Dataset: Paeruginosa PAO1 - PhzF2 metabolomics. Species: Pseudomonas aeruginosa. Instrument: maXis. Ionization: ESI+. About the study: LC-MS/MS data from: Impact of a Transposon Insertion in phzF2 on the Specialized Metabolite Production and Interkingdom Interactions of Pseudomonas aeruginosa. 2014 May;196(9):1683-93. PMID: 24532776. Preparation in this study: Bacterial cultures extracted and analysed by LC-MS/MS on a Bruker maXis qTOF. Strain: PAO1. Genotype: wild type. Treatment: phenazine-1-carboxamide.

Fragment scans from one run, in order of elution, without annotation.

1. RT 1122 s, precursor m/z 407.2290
(112.0905 7); (128.1072 100); (132.1029 9)
(139.0571 6); (164.1078 10); (170.0692 6)
(174.1096 11); (212.1326 14); (213.1384 6)
(230.1385 27); (245.1851 13); (261.0862 6)
(287.1978 10); (355.3281 7)

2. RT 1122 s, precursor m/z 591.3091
(128.1086 24); (169.1318 11); (187.1078 10)
(199.1810 18); (201.1262 11); (203.1041 100)
(204.1046 11); (212.1340 15); (241.1916 28)
(248.1525 15); (269.1893 19); (325.2131 11)
(343.2178 12); (471.2833 13)

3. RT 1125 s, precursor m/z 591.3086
(128.1049 13); (132.1050 15); (133.0643 12)
(203.1022 100); (204.1078 23); (212.1299 23)
(229.1499 13); (230.1377 13); (241.1923 21)
(248.1512 16); (269.1869 14); (305.1804 11)
(316.1977 14); (325.2151 23)

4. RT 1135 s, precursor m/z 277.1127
(107.0490 5); (119.0699 8); (120.0808 100)
(121.0859 15); (122.0955 6); (145.0622 6)
(154.0733 5); (158.0576 5); (166.0878 10)
(167.0771 6); (172.1082 5); (184.0820 6)
(186.0935 5); (212.0715 6)

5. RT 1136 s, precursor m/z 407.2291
(126.0868 3); (128.1076 100); (129.1134 8)
(132.1040 4); (164.1054 9); (174.1147 12)
(210.1116 5); (212.1258 7); (213.1272 4)
(230.1394 16); (231.1436 5); (241.1932 5)
(287.1965 8); (323.1944 9)

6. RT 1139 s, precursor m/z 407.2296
(128.1072 100); (129.1092 14); (132.1020 5)
(136.0738 7); (156.0684 6); (164.1082 11)
(174.1114 9); (212.1293 6); (213.1271 5)
(230.1402 24); (241.1899 7); (245.1897 8)
(287.1969 6); (323.1967 11)

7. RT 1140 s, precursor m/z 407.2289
(128.1077 100); (129.1115 16); (132.1011 7)
(164.1080 5); (174.1137 10); (194.1160 4)
(199.1833 4); (212.1294 4); (230.1392 20)
(241.1905 5); (242.1922 6); (248.1535 5)
(258.1378 7); (287.1954 8)

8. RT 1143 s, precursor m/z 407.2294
(128.1079 100); (129.1116 15); (132.1025 3)
(174.1129 10); (199.1817 4); (212.1278 6)
(213.1328 3); (230.1418 13); (248.1479 4)
(287.1922 4); (288.1964 3); (323.1986 13)
(354.2121 3)

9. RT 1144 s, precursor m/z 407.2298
(128.1078 100); (129.1089 8); (156.0647 4)
(174.1156 11); (210.1173 4); (212.1280 9)
(213.1339 4); (230.1390 15); (231.1396 5)
(241.1920 4); (245.1864 6); (248.1504 10)
(287.1995 9); (323.1915 4)

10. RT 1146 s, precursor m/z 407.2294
(96.0435 5); (98.0966 5); (128.1070 100)
(129.1110 20); (132.1027 6); (152.1046 5)
(174.1133 13); (175.1134 5); (212.1356 9)
(217.1048 5); (230.1396 21); (250.1069 5)
(287.1985 7); (323.1966 6)

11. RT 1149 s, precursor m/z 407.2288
(97.1085 7); (128.1075 100); (129.1101 9)
(145.9329 8); (156.0674 9); (170.1108 7)
(212.1294 14); (225.1082 9); (230.1370 17)
(241.1499 8); (245.1850 12); (248.1360 11)
(323.1908 10); (391.0921 8)

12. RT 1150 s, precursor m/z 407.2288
(100.1122 24); (128.0660 8); (128.1079 100)
(129.1106 8); (134.0754 10); (158.1076 9)
(174.1157 13); (184.0794 9); (212.1391 11)
(222.1080 9); (230.1396 27); (245.1870 15)
(258.1374 9); (374.8779 9)

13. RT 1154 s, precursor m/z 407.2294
(100.1141 9); (127.0398 6); (128.1067 100)
(129.1099 9); (133.0047 5); (156.0639 7)
(164.1077 10); (165.1142 5); (174.1104 6)
(194.1189 7); (212.1307 5); (230.1397 22)
(287.1989 7); (323.1957 6)

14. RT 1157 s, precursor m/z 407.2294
(96.0455 5); (110.0913 4); (118.0504 5)
(123.1216 4); (128.1078 100); (129.1116 8)
(164.1088 9); (174.1127 11); (194.1143 5)
(230.1390 11); (241.1941 11); (248.1513 6)
(276.1441 4); (323.1976 5)

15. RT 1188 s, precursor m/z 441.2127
(120.0796 10); (128.1075 100); (129.1086 8)
(135.0926 9); (138.0506 10); (162.0934 9)
(164.1077 8); (166.0911 14); (208.0993 15)
(230.1408 10); (248.1546 8); (279.1679 16)
(321.1835 10); (357.1797 11)

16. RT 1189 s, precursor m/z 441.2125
(97.0281 8); (120.0820 29); (128.1072 100)
(129.1117 25); (156.0491 8); (162.0905 25)
(164.1087 11); (166.0865 12); (176.0670 10)
(208.0990 20); (212.1341 17); (230.1396 29)
(292.1158 9); (321.1807 11)

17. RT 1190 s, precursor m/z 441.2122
(120.0815 18); (127.0383 13); (128.1079 100)
(129.1099 8); (146.0578 8); (162.0925 17)
(164.1065 11); (208.0991 15); (209.1024 12)
(228.1133 8); (230.1387 24); (231.1434 8)
(275.1744 12); (319.1057 9)

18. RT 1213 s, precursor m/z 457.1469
(119.9321 49); (121.0343 59); (200.1404 49)
(209.1109 59); (210.1213 61); (212.1032 51)
(221.1073 49); (233.9491 61); (243.2116 54)
(339.1338 66); (365.1125 100); (384.1197 61)
(439.1518 71); (455.1965 51)

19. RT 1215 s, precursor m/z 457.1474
(118.0646 55); (120.0803 52); (189.0465 50)
(203.1842 50); (236.0798 52); (259.0690 62)
(263.1366 50); (266.9857 64); (293.1537 52)
(334.1246 69); (343.0850 55); (365.1140 100)
(383.1218 81); (389.3790 60)

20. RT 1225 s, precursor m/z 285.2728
(98.0099 5); (117.0608 6); (125.0704 5)
(130.0659 100); (131.0683 18); (132.0808 5)
(142.0670 12); (153.0631 5); (155.0845 5)
(160.0815 5); (170.0611 10); (197.1280 6)
(224.1277 5); (239.1266 8)

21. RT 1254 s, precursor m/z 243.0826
(118.0656 9); (130.0643 19); (145.0759 38)
(170.0713 33); (172.0879 100); (173.0910 13)
(182.0712 8); (190.0980 9); (197.0841 9)
(198.0674 83); (199.0681 12); (200.0780 10)
(216.0768 33); (217.0792 12)

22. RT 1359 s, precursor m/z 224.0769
(116.9719 6); (119.0716 9); (121.0827 6)
(161.1046 6); (168.0580 6); (169.0777 6)
(171.0593 18); (179.0614 100); (180.0649 9)
(181.0749 8); (182.0779 6); (207.0559 23)
(207.9684 6); (209.0192 6)

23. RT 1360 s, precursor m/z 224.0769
(102.0368 4); (125.0398 6); (129.0446 4)
(135.0882 4); (137.0155 4); (152.0546 9)
(169.0820 5); (170.0609 4); (179.0612 100)
(180.0635 17); (181.0756 17); (196.0903 7)
(197.0718 6); (207.0548 26)

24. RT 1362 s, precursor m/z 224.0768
(128.0473 4); (129.0417 3); (153.0440 4)
(170.0618 4); (171.0577 3); (179.0607 100)
(180.0665 19); (181.0765 14); (182.0795 7)
(196.0871 8); (197.0718 12); (198.0741 3)
(207.0556 20); (208.0592 3)

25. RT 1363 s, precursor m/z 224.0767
(152.0502 6); (153.0455 6); (170.0605 3)
(179.0613 100); (180.0649 19); (181.0772 16)
(182.0773 5); (196.0889 6); (197.0719 7)
(207.0556 14); (224.0802 6)

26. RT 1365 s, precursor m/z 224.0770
(116.9718 5); (153.0455 6); (170.0608 3)
(171.0540 3); (179.0611 100); (180.0650 23)
(181.0770 19); (196.0872 5); (197.0725 9)
(207.0551 18); (224.0802 5)

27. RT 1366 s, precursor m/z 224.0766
(152.0501 10); (153.0485 5); (171.0548 10)
(179.0611 100); (180.0638 20); (181.0775 25)
(196.0857 4); (197.0710 11); (207.0556 21)
(208.0572 3); (224.0796 11)

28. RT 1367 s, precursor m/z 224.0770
(152.0508 6); (153.0452 6); (179.0607 100)
(180.0654 15); (181.0764 15); (196.0871 6)
(197.0712 9); (198.0706 3); (207.0568 17)

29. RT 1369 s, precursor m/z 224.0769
(152.0498 5); (179.0616 100); (180.0636 15)
(181.0766 18); (196.0880 6); (197.0726 10)
(207.0568 20); (208.0598 4); (224.0791 8)

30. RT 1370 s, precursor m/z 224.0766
(170.0599 5); (171.0539 4); (179.0611 100)
(180.0649 17); (181.0759 25); (182.0797 4)
(196.0869 7); (197.0713 8); (207.0553 16)

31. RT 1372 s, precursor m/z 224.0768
(152.0508 6); (153.0477 4); (171.0554 4)
(179.0613 100); (180.0645 19); (181.0762 20)
(182.0812 4); (196.0868 5); (197.0723 6)
(207.0545 14); (208.0600 3)

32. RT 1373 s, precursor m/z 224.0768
(179.0610 100); (180.0636 11); (181.0766 14)
(196.0864 5); (197.0707 7); (207.0551 17)

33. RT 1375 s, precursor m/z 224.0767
(152.0498 7); (153.0461 5); (170.0605 3)
(171.0565 4); (179.0613 100); (180.0647 16)
(181.0760 14); (182.0812 5); (196.0886 3)
(197.0724 9); (207.0558 15)

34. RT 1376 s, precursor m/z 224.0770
(152.0497 7); (153.0453 3); (170.0595 3)
(179.0613 100); (180.0639 12); (181.0766 16)
(182.0792 3); (196.0864 8); (197.0704 8)
(207.0556 14)

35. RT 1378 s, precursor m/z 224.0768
(152.0494 6); (170.0593 4); (171.0559 4)
(179.0611 100); (180.0642 19); (181.0767 18)
(196.0864 9); (197.0710 7); (207.0555 16)
(208.0593 4)

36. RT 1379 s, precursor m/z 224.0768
(152.0496 6); (153.0455 4); (171.0560 4)
(179.0615 100); (180.0643 19); (181.0763 20)
(196.0863 7); (197.0726 10); (207.0561 15)

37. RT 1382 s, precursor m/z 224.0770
(152.0500 5); (179.0613 100); (180.0645 14)
(181.0763 14); (196.0880 5); (197.0717 5)
(207.0554 16)

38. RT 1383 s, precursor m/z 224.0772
(152.0492 3); (179.0614 100); (180.0643 12)
(181.0759 10); (196.0869 3); (197.0711 5)
(207.0558 11)

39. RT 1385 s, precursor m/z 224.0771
(152.0495 4); (153.0456 3); (179.0614 100)
(180.0643 17); (181.0764 16); (196.0869 5)
(197.0705 6); (207.0562 14)

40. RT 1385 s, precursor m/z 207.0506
(102.0333 6); (125.0372 8); (128.0480 8)
(129.0404 7); (131.0853 6); (143.0646 7)
(152.0499 38); (153.0446 19); (154.0560 8)
(170.0596 14); (171.0576 9); (179.0618 100)
(180.0615 18); (189.0630 7)

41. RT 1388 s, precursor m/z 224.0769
(152.0503 5); (171.0565 4); (179.0613 100)
(180.0641 11); (181.0764 18); (196.0884 6)
(197.0723 6); (207.0569 14)

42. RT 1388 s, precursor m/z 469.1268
(158.9614 11); (242.1124 4); (246.0646 100)
(247.0661 12); (264.0894 5); (338.1022 6)

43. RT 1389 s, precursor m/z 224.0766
(116.9732 4); (152.0500 8); (153.0504 5)
(170.0595 5); (171.0564 4); (179.0612 100)
(180.0637 18); (181.0763 16); (196.0851 9)
(197.0681 8); (207.0577 20)

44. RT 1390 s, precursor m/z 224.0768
(152.0509 7); (156.9795 7); (171.0552 5)
(174.9870 5); (179.0606 100); (180.0643 11)
(181.0767 19); (183.0556 5); (195.0848 5)
(196.0892 8); (197.0742 15); (207.0568 23)
(208.0571 5); (224.0797 9)

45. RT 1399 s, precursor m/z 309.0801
(105.9805 8); (125.1350 9); (158.9636 8)
(180.0796 15); (205.0748 16); (206.0855 29)
(207.0927 20); (221.0682 9); (232.0646 13)
(234.0778 13); (235.0865 12); (263.0816 100)
(264.0807 32); (281.1039 9)

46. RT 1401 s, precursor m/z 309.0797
(105.0717 8); (117.0578 8); (180.0814 12)
(205.0762 9); (206.0847 20); (207.0931 22)
(217.0793 9); (221.0761 16); (234.0814 12)
(235.0860 16); (262.9207 8); (263.0813 100)
(264.0858 29); (265.0876 10)

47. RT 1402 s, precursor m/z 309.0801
(121.0104 5); (137.0116 6); (156.0667 5)
(180.0774 8); (193.0714 6); (205.0790 7)
(206.0844 31); (207.0919 18); (216.0766 6)
(217.0772 10); (235.0868 17); (263.0813 100)
(264.0863 17); (281.0870 7)

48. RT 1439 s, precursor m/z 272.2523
(93.0678 6); (100.0762 100); (101.0795 10)
(112.9215 5); (115.9675 11); (117.9964 5)
(132.0546 5); (136.0093 6); (158.0700 6)
(168.9844 5); (186.0525 11); (244.0186 5)
(254.2504 21); (255.2523 9)

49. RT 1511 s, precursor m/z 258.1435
(146.0576 19); (159.0678 15); (162.0572 17)
(169.0826 12); (172.0763 20); (174.0548 28)
(182.0980 12); (184.0774 18); (185.0821 20)
(198.0921 100); (199.0990 26); (212.1080 31)
(226.1211 36); (240.1427 14)

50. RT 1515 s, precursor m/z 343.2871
(97.0985 4); (102.0526 4); (109.1023 4)
(147.1193 5); (163.0306 4); (165.1707 4)
(176.0405 4); (183.1753 19); (212.9563 4)
(213.0744 4); (240.2323 100); (241.2380 19)
(241.2804 5); (286.0612 4)

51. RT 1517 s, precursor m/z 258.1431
(130.0667 14); (132.0430 10); (146.0601 15)
(156.0811 10); (158.0603 22); (159.0675 36)
(172.0754 27); (183.0676 23); (184.0764 79)
(185.0799 15); (186.0547 17); (198.0916 100)
(199.0963 16); (212.1052 19)

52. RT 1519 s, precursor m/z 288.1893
(121.0342 8); (144.0937 8); (158.0620 8)
(159.0677 77); (160.0759 22); (162.1229 7)
(172.0761 8); (173.0811 12); (184.0725 6)
(185.0834 9); (186.0936 10); (199.0995 18)
(270.1844 100); (271.1852 9)

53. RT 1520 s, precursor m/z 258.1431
(146.0604 15); (158.0605 36); (159.0667 16)
(160.0756 9); (162.0553 21); (183.0691 25)
(184.0768 70); (185.0809 19); (186.0552 11)
(198.0918 100); (199.0952 16); (212.1060 15)
(226.1254 10); (240.1412 12)

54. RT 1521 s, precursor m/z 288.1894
(121.0179 12); (158.0601 9); (159.0687 76)
(160.0751 26); (162.0548 7); (172.0756 25)
(173.0805 11); (185.0847 10); (186.0914 11)
(198.0926 14); (199.0988 10); (269.2977 7)
(270.1874 100); (271.1885 34)

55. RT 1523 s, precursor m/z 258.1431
(145.0506 12); (146.0618 14); (158.0609 24)
(159.0681 25); (171.0705 12); (172.0781 13)
(175.0619 13); (183.0682 18); (184.0755 67)
(185.0798 18); (186.0555 22); (198.0931 100)
(199.0950 21); (212.1085 21)

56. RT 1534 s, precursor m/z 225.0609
(116.9718 6); (128.0547 7); (129.0478 13)
(138.9657 6); (152.0500 5); (153.0468 13)
(159.9430 6); (175.9800 7); (179.0614 100)
(180.0640 20); (181.0752 6); (197.0715 15)
(207.0544 16); (208.0628 6)

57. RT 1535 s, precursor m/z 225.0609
(109.0650 4); (116.9727 3); (135.8680 5)
(152.0481 12); (153.0427 3); (171.0597 8)
(179.0608 100); (180.0619 18); (181.0640 7)
(181.9516 5); (197.0726 3); (207.0524 27)

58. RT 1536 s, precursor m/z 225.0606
(126.9694 4); (128.0524 4); (129.0286 4)
(152.0505 5); (153.0431 5); (170.0628 5)
(171.0533 8); (179.0614 100); (180.0649 30)
(181.0760 4); (197.0692 12); (207.0541 21)
(208.0613 4)

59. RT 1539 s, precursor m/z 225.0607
(152.0492 8); (171.0536 4); (179.0606 100)
(180.0636 20); (197.0716 8); (207.0550 13)

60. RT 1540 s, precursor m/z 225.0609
(152.0502 5); (153.0455 4); (170.0621 3)
(171.0554 5); (179.0611 100); (180.0643 19)
(197.0724 7); (207.0559 19); (208.0589 5)

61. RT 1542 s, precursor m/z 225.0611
(152.0491 6); (153.0458 5); (171.0550 3)
(179.0612 100); (180.0641 15); (181.0732 3)
(197.0722 6); (207.0569 13); (225.0646 4)

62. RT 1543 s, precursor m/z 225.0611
(152.0508 5); (153.0472 3); (171.0557 4)
(179.0617 100); (180.0640 16); (197.0713 8)
(207.0555 15); (208.0597 5)

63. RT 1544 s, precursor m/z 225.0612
(152.0494 7); (153.0467 4); (171.0557 4)
(179.0613 100); (180.0642 16); (197.0713 10)
(207.0563 15)

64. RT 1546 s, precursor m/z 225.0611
(152.0497 6); (153.0451 3); (179.0612 100)
(180.0639 13); (197.0718 6); (207.0558 12)

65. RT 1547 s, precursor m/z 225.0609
(152.0494 8); (153.0461 4); (179.0613 100)
(180.0637 14); (197.0715 8); (207.0556 14)

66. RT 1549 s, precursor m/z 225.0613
(152.0502 5); (170.0607 3); (179.0614 100)
(180.0640 16); (197.0719 6); (207.0562 13)
(225.0645 3)

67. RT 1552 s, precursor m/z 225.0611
(152.0502 5); (171.0553 3); (179.0618 100)
(180.0637 14); (197.0714 5); (207.0557 13)

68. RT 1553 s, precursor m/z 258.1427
(130.0652 42); (132.0470 42); (146.0590 45)
(159.0701 51); (160.0761 62); (162.0562 67)
(175.0630 89); (184.0794 100); (185.0816 42)
(198.0883 69); (200.0843 51); (202.0847 49)
(212.1079 56); (241.1386 44)

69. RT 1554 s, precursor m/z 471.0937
(171.0066 10); (185.1465 8); (203.0540 10)
(247.0485 100); (248.0529 27); (249.1361 8)
(265.0559 6); (272.0881 9); (293.1777 13)
(296.0411 8); (315.1390 10)

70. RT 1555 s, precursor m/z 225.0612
(152.0495 6); (153.0460 3); (179.0613 100)
(180.0639 14); (197.0721 5); (207.0562 11)

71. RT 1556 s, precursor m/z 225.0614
(152.0500 4); (179.0617 100); (180.0644 16)
(197.0721 5); (207.0564 12)

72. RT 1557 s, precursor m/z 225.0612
(152.0503 3); (153.0458 3); (179.0617 100)
(180.0640 12); (197.0720 5); (207.0562 14)

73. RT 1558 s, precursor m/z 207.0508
(102.0344 9); (118.8569 9); (118.9663 8)
(120.0435 11); (125.0416 9); (129.0449 13)
(130.0393 22); (152.0506 38); (153.0477 21)
(170.0588 21); (171.0558 22); (179.0614 100)
(180.0575 18); (197.0760 8)

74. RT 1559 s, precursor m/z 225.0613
(152.0503 4); (179.0615 100); (180.0638 12)
(197.0717 4); (207.0561 11)

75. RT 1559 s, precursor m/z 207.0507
(102.0368 8); (109.9870 7); (118.0756 7)
(125.0394 12); (129.0443 14); (131.0468 12)
(142.0653 8); (147.0641 7); (152.0507 55)
(153.0461 24); (170.0626 17); (171.0570 16)
(179.0614 100); (180.0620 17)

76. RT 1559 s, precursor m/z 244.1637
(105.0698 7); (117.0537 7); (130.0662 6)
(133.0552 4); (158.0599 5); (159.0682 100)
(160.0715 13); (171.9989 4); (172.0764 28)
(173.0816 23); (184.0756 29); (185.0823 17)
(186.0903 5); (242.1555 6)

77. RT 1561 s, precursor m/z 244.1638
(104.0530 4); (130.0664 4); (146.0649 3)
(158.0596 9); (159.0679 100); (160.0722 17)
(168.0836 3); (170.0588 6); (172.0769 45)
(173.0797 14); (184.0761 25); (185.0801 10)
(187.1023 3); (242.1489 8)

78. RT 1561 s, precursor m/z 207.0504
(102.0346 7); (116.9954 6); (125.0371 5)
(128.0514 6); (130.0386 14); (135.0164 7)
(152.0502 32); (153.0457 27); (154.0499 10)
(170.0578 23); (171.0581 14); (179.0611 100)
(180.0632 18); (181.0666 9)

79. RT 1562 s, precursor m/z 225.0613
(152.0499 4); (179.0615 100); (180.0637 14)
(197.0716 5); (207.0560 12)

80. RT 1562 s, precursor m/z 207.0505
(69.0607 6); (125.0360 13); (128.0492 19)
(129.0461 11); (130.0400 12); (131.0444 7)
(146.0650 6); (152.0498 39); (153.0480 16)
(170.0597 17); (171.0596 8); (179.0602 100)
(180.0603 27); (197.0784 6)

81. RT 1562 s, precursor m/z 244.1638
(103.0696 3); (132.0791 4); (159.0686 100)
(160.0722 14); (168.0794 5); (169.0848 4)
(172.0755 26); (173.0811 11); (180.0843 3)
(184.0767 28); (185.0806 12); (186.0875 5)
(187.0888 4); (242.1530 4)

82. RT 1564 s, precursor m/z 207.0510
(60.9014 5); (102.0353 5); (125.0392 18)
(128.0507 8); (146.0600 6); (152.0495 32)
(153.0471 17); (154.0457 7); (170.0620 23)
(171.0571 24); (177.8792 5); (179.0615 100)
(180.0622 15); (197.0678 8)

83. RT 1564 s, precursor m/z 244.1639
(146.0591 7); (158.0612 4); (159.0686 100)
(160.0717 19); (162.0574 3); (168.0810 9)
(172.0768 41); (173.0824 9); (184.0762 24)
(185.0829 12); (186.0882 7); (187.0965 9)
(242.1567 4)

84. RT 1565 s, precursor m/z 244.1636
(130.0652 6); (131.0785 3); (145.0521 5)
(158.0617 6); (159.0686 100); (160.0727 17)
(168.0828 5); (169.0867 6); (172.0759 47)
(173.0830 15); (184.0756 27); (185.0834 14)
(186.0875 4)

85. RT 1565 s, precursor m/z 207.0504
(102.0327 7); (119.0476 5); (125.0406 6)
(128.0486 13); (129.0452 12); (130.0404 13)
(152.0507 30); (153.0461 35); (154.0493 7)
(170.0600 5); (171.0561 5); (178.0541 5)
(179.0608 100); (180.0635 17)

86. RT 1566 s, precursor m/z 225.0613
(152.0502 4); (179.0615 100); (180.0640 13)
(197.0716 5); (207.0559 13)

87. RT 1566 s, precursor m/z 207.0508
(102.0359 5); (125.0382 12); (126.0424 5)
(128.0516 12); (129.0442 10); (130.0438 5)
(152.0500 47); (153.0477 33); (154.0470 8)
(170.0602 13); (171.0567 15); (179.0604 100)
(180.0620 24); (181.0601 5)

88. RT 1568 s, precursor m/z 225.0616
(152.0501 5); (179.0614 100); (180.0639 14)
(197.0713 5); (207.0563 11)

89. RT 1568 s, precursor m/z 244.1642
(130.0661 6); (158.0606 4); (159.0681 100)
(160.0732 15); (168.0813 4); (172.0761 39)
(173.0820 12); (184.0758 34); (185.0835 20)
(186.0909 7); (198.0914 4); (242.1550 5)

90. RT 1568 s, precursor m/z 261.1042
(116.0533 5); (122.0844 5); (130.0690 12)
(144.0422 8); (158.0610 10); (159.0684 100)
(160.0715 12); (162.0555 14); (172.0753 26)
(173.0861 10); (175.0617 7); (180.0587 6)
(186.0921 24); (200.1040 9)

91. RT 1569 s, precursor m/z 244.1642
(130.0640 3); (159.0685 100); (160.0720 15)
(172.0759 24); (173.0832 9); (184.0759 18)
(185.0822 12); (186.0892 4); (242.1559 4)
